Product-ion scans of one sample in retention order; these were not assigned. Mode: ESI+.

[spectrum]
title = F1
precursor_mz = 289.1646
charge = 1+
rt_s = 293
106.1255 / 44;
161.1522 / 54;
163.1613 / 41;
167.0708 / 64;
169.1715 / 58;
171.1693 / 78;
189.1874 / 35;
191.2006 / 41;
195.2004 / 67;
197.1875 / 55;
201.2108 / 45;
205.0507 / 72;
213.1988 / 47;
215.1642 / 120;
219.0724 / 53;
227.2042 / 36;
229.1653 / 100;
231.1848 / 121;
233.1098 / 41;
243.2576 / 184;
244.2481 / 46;
247.1932 / 90;
253.1572 / 71;
254.2626 / 73;
261.1393 / 116;
271.1457 / 1000;
272.1882 / 389;
274.1393 / 37

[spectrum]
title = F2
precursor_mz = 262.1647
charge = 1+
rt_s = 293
91.8898 / 120;
96.8634 / 133;
98.0602 / 238;
124.8406 / 145;
138.0926 / 203;
149.0599 / 687;
161.0974 / 193;
202.1221 / 1000;
204.1011 / 403;
216.1476 / 393;
227.0796 / 165;
230.1181 / 848;
244.1291 / 226;
244.1685 / 316;
245.2720 / 145;
246.1318 / 396;
260.1477 / 208

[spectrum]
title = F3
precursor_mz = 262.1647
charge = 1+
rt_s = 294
97.0756 / 205;
99.1011 / 94;
101.1358 / 54;
109.1061 / 119;
111.0342 / 135;
113.0937 / 64;
122.9810 / 37;
127.1147 / 125;
137.1668 / 47;
138.9940 / 131;
149.1366 / 91;
164.1839 / 32;
171.1243 / 41;
201.0736 / 37;
202.1819 / 30;
203.1651 / 62;
204.1527 / 51;
205.2043 / 42;
216.1480 / 67;
217.1112 / 1000;
220.2393 / 42;
227.1137 / 540;
230.1392 / 94;
234.2186 / 74;
235.2007 / 80;
244.1656 / 386;
245.1266 / 811

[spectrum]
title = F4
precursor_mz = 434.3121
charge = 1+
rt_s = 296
123.1644 / 79;
205.7692 / 43;
249.9008 / 45;
262.9764 / 95;
275.1126 / 34;
276.1336 / 45;
282.9033 / 52;
285.1193 / 36;
293.8094 / 86;
307.3026 / 55;
316.2835 / 43;
338.3506 / 67;
348.2794 / 34;
353.3077 / 47;
373.3404 / 53;
374.2950 / 54;
376.2675 / 1000;
377.0242 / 82;
381.3748 / 58;
382.1939 / 57;
388.3955 / 89;
389.2971 / 241;
392.3353 / 41;
399.1418 / 98;
404.0534 / 65;
416.4106 / 280;
417.3073 / 161;
425.9377 / 248

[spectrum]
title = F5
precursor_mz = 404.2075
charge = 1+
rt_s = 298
91.0536 / 157;
111.8676 / 62;
123.0418 / 311;
124.0447 / 86;
137.0577 / 238;
138.0595 / 106;
139.0739 / 93;
147.0648 / 89;
181.0833 / 109;
182.0868 / 93;
183.0629 / 137;
184.0670 / 84;
195.0997 / 81;
196.1028 / 141;
197.0784 / 392;
197.1155 / 104;
198.0819 / 272;
211.0946 / 99;
212.0963 / 109;
212.1339 / 92;
255.1199 / 421;
256.1242 / 531;
271.1137 / 120;
272.1177 / 210;
311.8143 / 64;
329.1558 / 119;
330.1615 / 451;
404.2036 / 1000

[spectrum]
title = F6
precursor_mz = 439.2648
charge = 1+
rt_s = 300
123.0651 / 181;
182.0346 / 70;
251.2004 / 131;
265.1584 / 63;
267.1691 / 104;
279.1855 / 62;
281.3083 / 155;
291.3205 / 94;
295.1180 / 72;
307.2811 / 234;
309.0806 / 89;
321.2203 / 71;
339.2240 / 72;
341.2071 / 134;
351.3285 / 243;
363.2527 / 72;
365.2473 / 206;
377.2279 / 71;
379.2161 / 360;
381.3222 / 245;
383.1982 / 412;
390.1087 / 91;
393.3437 / 194;
394.2695 / 380;
403.2422 / 95;
421.2746 / 1000;
422.3209 / 388;
430.4904 / 111

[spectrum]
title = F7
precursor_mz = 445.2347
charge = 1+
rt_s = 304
123.0416 / 78;
137.0575 / 91;
138.0653 / 21;
139.0732 / 63;
140.0807 / 35;
151.0729 / 28;
179.1047 / 21;
181.0837 / 292;
183.0629 / 137;
193.1200 / 21;
195.0994 / 384;
197.0786 / 43;
197.1147 / 30;
209.1153 / 19;
237.1094 / 19;
237.1464 / 96;
239.1259 / 174;
253.1412 / 410;
255.1207 / 88;
255.1570 / 41;
297.1678 / 53;
311.1833 / 108;
313.1623 / 287;
313.1982 / 59;
371.2045 / 340;
385.1588 / 22;
385.2556 / 62;
445.2407 / 1000

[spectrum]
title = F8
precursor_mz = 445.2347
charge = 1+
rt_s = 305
123.0754 / 65;
137.0838 / 151;
181.1550 / 255;
183.0997 / 100;
195.0789 / 681;
197.1418 / 54;
237.1929 / 168;
239.1501 / 154;
253.1380 / 634;
255.1583 / 113;
267.2110 / 53;
295.2547 / 72;
297.2357 / 63;
311.2533 / 292;
313.1671 / 499;
325.3308 / 39;
327.2672 / 59;
329.2554 / 58;
353.3256 / 43;
355.2049 / 53;
371.2172 / 1000;
385.3182 / 230;
387.2426 / 66;
413.3142 / 49;
415.1961 / 52;
427.3456 / 127;
428.2856 / 92;
429.1168 / 519

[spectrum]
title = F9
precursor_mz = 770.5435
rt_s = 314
337.3413 / 145;
392.3911 / 197;
395.2982 / 343;
398.4703 / 341;
423.3637 / 154;
441.0707 / 166;
474.3450 / 166;
518.3845 / 154;
568.6929 / 139;
571.2538 / 158;
585.5010 / 158;
630.1308 / 206;
654.6096 / 215;
670.7659 / 180;
696.2656 / 126;
710.5738 / 266;
712.5187 / 126;
717.6807 / 139;
726.8960 / 199;
732.1860 / 269;
735.4780 / 172;
739.4335 / 193;
741.3593 / 286;
752.3642 / 330;
753.0345 / 128;
753.6422 / 1000;
761.7027 / 244;
763.0984 / 300

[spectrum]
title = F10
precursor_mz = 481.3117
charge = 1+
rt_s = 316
106.1454 / 58;
123.0760 / 193;
137.1679 / 53;
141.1286 / 105;
157.0781 / 389;
179.2043 / 63;
181.1659 / 178;
213.1929 / 74;
215.1784 / 135;
269.1930 / 60;
293.1066 / 63;
295.2202 / 90;
297.2285 / 57;
335.3336 / 53;
349.3302 / 52;
353.2811 / 121;
361.3468 / 85;
363.2465 / 65;
369.2489 / 698;
371.3394 / 111;
387.2859 / 852;
393.2790 / 128;
405.2211 / 1000;
421.2893 / 122;
423.2169 / 806;
451.3665 / 72;
463.4051 / 689;
464.4228 / 893

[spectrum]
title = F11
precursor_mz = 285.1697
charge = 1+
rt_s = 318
95.0854 / 122;
107.0852 / 127;
109.0648 / 96;
109.1013 / 96;
121.1011 / 160;
123.0805 / 197;
123.1169 / 119;
135.0806 / 108;
137.0601 / 201;
151.0755 / 269;
151.1483 / 279;
153.0920 / 107;
155.0704 / 167;
163.0753 / 155;
165.0545 / 113;
165.0912 / 203;
169.0861 / 133;
175.1483 / 159;
183.0654 / 283;
197.0808 / 284;
203.1424 / 117;
207.1386 / 98;
211.0973 / 114;
211.1689 / 207;
221.1533 / 234;
239.1645 / 1000;
249.1479 / 240;
267.1586 / 409

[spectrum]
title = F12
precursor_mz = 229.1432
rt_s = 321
83.1002 / 57;
96.0790 / 538;
111.1181 / 43;
123.1324 / 34;
151.1285 / 36;
155.1728 / 87;
156.1114 / 297;
169.1674 / 1000;
171.2034 / 53;
173.2049 / 49;
176.1846 / 34;
183.1916 / 317;
187.1654 / 41;
193.1980 / 179;
194.2112 / 71;
211.1273 / 717;
212.2186 / 143

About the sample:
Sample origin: Homo sapiens
Instrument: LTQ Orbitrap Velos
Study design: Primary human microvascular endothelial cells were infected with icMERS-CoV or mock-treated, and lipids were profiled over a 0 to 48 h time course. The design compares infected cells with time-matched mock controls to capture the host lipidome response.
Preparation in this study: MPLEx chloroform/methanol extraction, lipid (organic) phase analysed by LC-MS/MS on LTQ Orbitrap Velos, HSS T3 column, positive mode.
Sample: material: primary human microvascular endothelial cells; extract: MPLEx chloroform phase (lipids); treatment: mock infection; time: 48 h; method: lipidomics, positive mode, HSS T3 column, LTQ Orbitrap Velos
Title: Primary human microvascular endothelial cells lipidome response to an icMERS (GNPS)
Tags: omics, lipidomics, MERS-CoV
Repository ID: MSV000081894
